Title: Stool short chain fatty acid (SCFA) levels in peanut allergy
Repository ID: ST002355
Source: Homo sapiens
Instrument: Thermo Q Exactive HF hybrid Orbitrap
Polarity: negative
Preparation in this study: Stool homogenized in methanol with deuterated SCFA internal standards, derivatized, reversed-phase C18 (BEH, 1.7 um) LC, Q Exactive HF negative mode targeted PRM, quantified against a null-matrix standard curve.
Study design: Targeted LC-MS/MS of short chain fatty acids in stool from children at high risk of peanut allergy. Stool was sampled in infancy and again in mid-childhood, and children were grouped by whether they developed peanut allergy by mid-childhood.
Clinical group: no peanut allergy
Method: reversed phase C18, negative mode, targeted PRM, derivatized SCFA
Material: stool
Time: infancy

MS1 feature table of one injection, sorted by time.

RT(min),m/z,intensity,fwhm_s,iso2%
9.81,366.9842,6.6e3,2,-
9.81,322.8873,6.3e3,2,-
9.82,375.0292,9.2e3,6,-
9.82,155.8734,7.6e3,2,-
9.82,447.0111,6.6e3,2,-
9.82,245.0217,6.1e3,6,-
9.82,224.9792,1.4e4,15,-
9.82,241.8922,1.0e4,30,-
9.82,196.9466,9.5e3,13,-
9.82,329.2339,7.7e3,3,-
9.82,475.0228,5.8e3,3,-
9.82,217.0092,7.2e3,3,-
9.82,243.9471,7.1e3,2,-
9.82,409.0309,6.8e3,4,-
9.82,242.8749,6.2e3,5,-
9.82,257.0020,5.8e3,3,-
9.83,294.9861,8.8e3,7,-
9.83,333.8987,6.9e3,3,-
9.83,235.0036,7.1e3,2,-
9.84,370.1414,2.5e4,3,-
9.84,184.8893,9.1e3,19,-
9.84,379.1568,7.0e3,4,-
9.85,265.0672,8.3e3,16,-
9.85,234.1582,6.7e3,7,-
9.85,328.9872,6.7e3,2,-
9.85,258.9163,1.1e4,62,-
9.85,245.0049,7.3e3,8,-
9.85,461.0077,7.3e3,3,-
9.86,459.0480,8.8e3,5,-
9.86,409.0309,7.9e3,3,-
9.86,435.0284,7.1e3,3,-
9.86,333.0847,2.5e4,3,-
9.86,308.0626,1.4e4,3,-
9.86,296.8907,9.7e3,27,-
9.86,368.9772,9.1e3,2,-
9.86,271.0863,8.5e3,2,-
9.86,326.0165,7.3e3,11,-
9.87,366.9788,9.4e3,3,-
9.87,153.8678,7.8e3,4,-
9.87,180.9230,6.9e3,2,-
9.87,236.0019,6.0e3,2,-
9.87,235.9925,1.0e4,3,-
9.87,311.8339,9.4e3,77,-
9.87,349.0296,7.8e3,6,-
9.87,195.0057,7.6e3,3,-
9.87,254.9864,7.1e3,3,-
9.87,248.9996,7.6e3,3,-
9.87,409.0510,7.4e3,6,-
9.87,220.9842,7.4e3,4,-
9.87,333.9387,7.2e3,2,-
9.87,207.8777,6.3e3,3,-
9.88,235.8618,2.0e4,18,-
9.88,185.0273,6.8e3,1,-
9.88,453.0193,6.4e3,4,-
9.88,367.0240,8.4e3,3,-
9.89,230.9090,7.9e3,2,-
9.89,180.8992,6.6e3,2,-
9.89,259.8563,6.0e3,4,-
9.89,160.8413,5.8e3,2,-
9.89,362.9415,5.7e3,2,-
9.89,273.0010,1.3e4,17,-
9.89,442.8947,9.2e3,20,-
9.89,329.0074,9.0e3,29,-
9.90,215.0135,6.8e3,2,-
9.90,475.0227,6.2e3,2,-
9.91,293.0231,8.4e3,5,-
9.91,347.0133,8.2e3,6,-
9.91,431.2294,7.1e3,2,-
9.91,281.0420,6.9e3,1,-
9.91,227.0110,6.7e3,4,-
9.91,333.9386,6.0e3,3,-
9.91,216.9928,1.3e4,46,-
9.91,287.9059,9.2e3,9,-
9.91,282.9540,8.1e3,12,-
9.91,201.9321,6.8e3,2,-
9.91,338.9887,1.7e4,32,-
9.91,197.0028,9.3e3,10,-
9.91,302.9918,7.1e3,4,-
9.91,302.8994,7.1e3,12,-
9.91,207.0048,6.9e3,3,-
9.91,242.9863,6.6e3,3,-
9.92,306.9990,1.9e4,40,-
9.92,236.0015,6.0e3,3,-
9.93,375.2395,1.2e4,3,-
9.93,434.9916,8.5e3,8,-
9.93,317.8307,7.2e3,9,-
9.93,356.0239,6.4e3,2,-
9.93,405.0011,9.2e3,17,-
9.93,153.8678,8.1e3,2,-
9.93,342.0079,6.5e3,3,-
9.94,322.8873,8.4e3,6,-
9.94,461.0076,7.8e3,3,-
9.94,187.9414,6.9e3,6,-
9.94,224.9957,1.4e4,19,-
9.94,235.8636,1.1e4,10,-
9.94,230.9879,7.9e3,8,-
9.94,269.0022,7.7e3,8,-
9.94,409.0510,6.5e3,1,-
9.94,350.8589,8.2e3,4,-
9.94,343.0229,5.9e3,1,-
9.95,214.9937,1.2e4,21,-
9.95,329.0435,8.8e3,19,-
9.95,397.0110,8.6e3,5,-
9.95,449.0237,7.6e3,4,-
9.95,398.9902,9.2e3,6,-
9.95,156.8941,7.7e3,5,-
9.96,257.0020,6.5e3,3,-
9.96,184.8948,6.5e3,2,-
9.96,261.0005,6.0e3,2,-
9.96,483.2971,9.6e3,2,-
9.96,367.0241,8.6e3,4,-
9.96,228.9029,8.6e3,23,-
9.96,219.0085,7.8e3,6,-
9.96,349.0497,6.8e3,5,-
9.96,459.0480,6.4e3,2,-
9.97,303.2182,1.2e4,3,-
9.97,299.0528,8.1e3,8,-
9.97,216.9371,7.3e3,3,-
9.97,234.9119,8.3e3,5,-
9.97,207.0049,7.8e3,6,-
9.97,356.1623,1.9e4,3,-
9.97,322.9776,1.5e4,28,-
9.97,251.0928,1.1e4,9,-
9.97,217.0093,6.9e3,2,-
9.98,330.8998,6.5e3,3,-
9.98,281.0421,6.2e3,3,-
9.98,270.9815,1.1e4,10,-
9.98,267.9092,8.1e3,2,-
9.98,347.0134,7.9e3,4,-
9.98,275.0125,6.4e3,2,-
9.99,186.9984,7.6e3,5,-
9.99,333.8988,6.7e3,2,-
9.99,375.0293,6.5e3,2,-
9.99,453.0192,6.5e3,4,-
9.99,274.0206,6.5e3,6,-
9.99,235.8505,6.2e3,4,-
9.99,153.8678,7.8e3,7,-
9.99,215.0135,7.5e3,4,-
9.99,417.0376,7.3e3,7,-
10.00,176.9598,1.2e4,87,-
10.00,234.1582,7.3e3,4,-
10.00,203.8442,6.9e3,4,-
10.00,251.0315,1.2e4,60,-
10.00,187.9414,6.6e3,5,-
10.01,174.9984,7.6e3,4,-
10.01,257.0220,7.4e3,2,-
10.01,346.9980,7.4e3,1,-
10.01,174.9258,6.9e3,4,-
10.01,304.9148,9.0e3,6,-
10.01,192.9453,9.8e3,10,-
10.01,185.0273,6.7e3,5,-
10.01,393.0563,6.1e3,2,-
10.02,229.9011,7.4e3,7,-
10.02,293.0228,7.2e3,1,-
10.02,375.8784,6.7e3,2,-
10.02,204.9891,6.6e3,6,-
10.02,327.0278,6.4e3,5,-
10.02,273.9188,9.3e3,31,-
10.02,256.9393,8.2e3,8,-
10.02,265.0309,6.6e3,9,-
10.02,236.9955,6.5e3,4,-
10.03,397.0105,9.7e3,3,-
10.04,235.9903,1.9e4,21,-
10.04,248.0801,1.1e4,17,-
10.04,381.0357,7.7e3,1,-
10.04,278.9872,1.2e4,6,-
10.04,388.9863,9.0e3,6,-
10.04,366.9840,8.6e3,10,-
10.04,227.0113,7.6e3,3,-
10.04,429.0178,6.5e3,3,-
10.04,262.8515,9.7e3,12,-
10.04,312.9902,9.7e3,6,-
10.04,250.1451,7.5e3,2,-
10.04,159.9811,7.1e3,6,-
10.04,328.9872,6.9e3,5,-
10.05,394.9764,1.2e4,4,-
10.05,275.0125,9.7e3,3,-
10.05,265.8903,9.4e3,25,-
10.05,234.9837,9.3e3,21,-
10.05,349.0294,8.8e3,5,-
10.05,172.8297,8.3e3,3,-
10.05,282.9539,7.5e3,6,-
10.05,199.0011,7.2e3,3,-
10.05,443.8662,6.7e3,2,-
10.05,256.1021,1.4e4,5,-
10.05,279.0265,8.5e3,2,-
10.05,405.0011,8.3e3,6,-
10.05,242.1762,8.1e3,8,-
10.05,271.0379,7.9e3,12,-
10.05,163.9407,7.5e3,2,-
10.05,475.0229,6.8e3,7,-
10.06,207.9843,5.9e3,3,-
10.06,293.0231,9.0e3,4,-
10.06,329.0435,8.8e3,6,-
10.06,409.0510,7.5e3,7,-
10.07,356.9797,9.8e3,4,-
10.07,302.9918,8.6e3,5,-
10.07,246.0733,7.4e3,2,-
10.08,342.8218,2.5e4,4,-
10.08,443.0965,2.1e4,3,-
